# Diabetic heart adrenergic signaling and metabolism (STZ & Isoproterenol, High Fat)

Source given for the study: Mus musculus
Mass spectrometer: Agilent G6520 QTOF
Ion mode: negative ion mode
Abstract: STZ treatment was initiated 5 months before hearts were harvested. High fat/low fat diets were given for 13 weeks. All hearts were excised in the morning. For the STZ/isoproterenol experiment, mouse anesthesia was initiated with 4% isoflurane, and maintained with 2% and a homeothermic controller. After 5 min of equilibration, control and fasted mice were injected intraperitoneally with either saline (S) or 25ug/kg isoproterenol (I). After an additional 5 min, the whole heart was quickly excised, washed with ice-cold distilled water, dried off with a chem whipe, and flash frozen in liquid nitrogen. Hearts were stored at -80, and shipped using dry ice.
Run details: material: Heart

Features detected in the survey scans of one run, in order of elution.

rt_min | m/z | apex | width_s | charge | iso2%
12.07 | 289.066 | 1.2e3 | 10 | - | -
12.07 | 209.935 | 9.6e2 | 39 | - | -
12.07 | 193.055 | 8.6e2 | 8 | - | -
12.07 | 404.231 | 7.6e2 | 28 | - | -
12.07 | 304.062 | 7.4e2 | 12 | - | -
12.07 | 408.282 | 7.4e2 | 19 | - | -
12.08 | 132.870 | 1.5e3 | 101 | - | -
12.08 | 268.904 | 9.9e2 | 10 | - | -
12.08 | 177.039 | 9.8e2 | 11 | - | -
12.08 | 211.078 | 9.3e2 | 6 | - | -
12.08 | 219.846 | 9.2e2 | 22 | - | -
12.10 | 488.277 | 1.1e3 | 13 | - | -
12.10 | 326.027 | 1.0e3 | 9 | - | -
12.10 | 529.283 | 9.3e2 | 10 | - | -
12.10 | 233.043 | 9.0e2 | 4 | - | -
12.10 | 248.043 | 7.7e2 | 9 | - | -
12.10 | 312.907 | 7.6e2 | 26 | - | -
12.12 | 463.279 | 1.1e3 | 18 | - | -
12.12 | 663.355 | 8.9e2 | 6 | - | -
12.12 | 155.948 | 7.5e2 | 52 | - | -
12.13 | 488.266 | 9.6e2 | 13 | - | -
12.13 | 449.290 | 9.0e2 | 26 | - | -
12.13 | 288.070 | 8.9e2 | 76 | - | -
12.15 | 199.806 | 1.2e3 | 152 | - | -
12.15 | 332.104 | 7.8e2 | 8 | - | -
12.18 | 297.828 | 8.4e2 | 8 | - | -
12.18 | 471.260 | 8.0e2 | 12 | - | -
12.20 | 116.930 | 1.3e3 | 37 | - | -
12.22 | 176.895 | 8.3e2 | 15 | - | -
12.22 | 490.269 | 7.0e2 | 10 | - | -
12.25 | 390.132 | 8.4e2 | 25 | - | -
12.25 | 661.376 | 8.3e2 | 13 | - | -
12.25 | 304.066 | 6.8e2 | 10 | - | -
12.27 | 402.137 | 1.0e3 | 8 | - | -
12.27 | 285.099 | 1.0e3 | 77 | - | -
12.27 | 248.047 | 8.8e2 | 56 | - | -
12.27 | 361.191 | 7.7e2 | 31 | - | -
12.27 | 530.300 | 7.3e2 | 11 | - | -
12.28 | 673.359 | 8.3e2 | 16 | - | -
12.28 | 146.029 | 7.9e2 | 76 | - | -
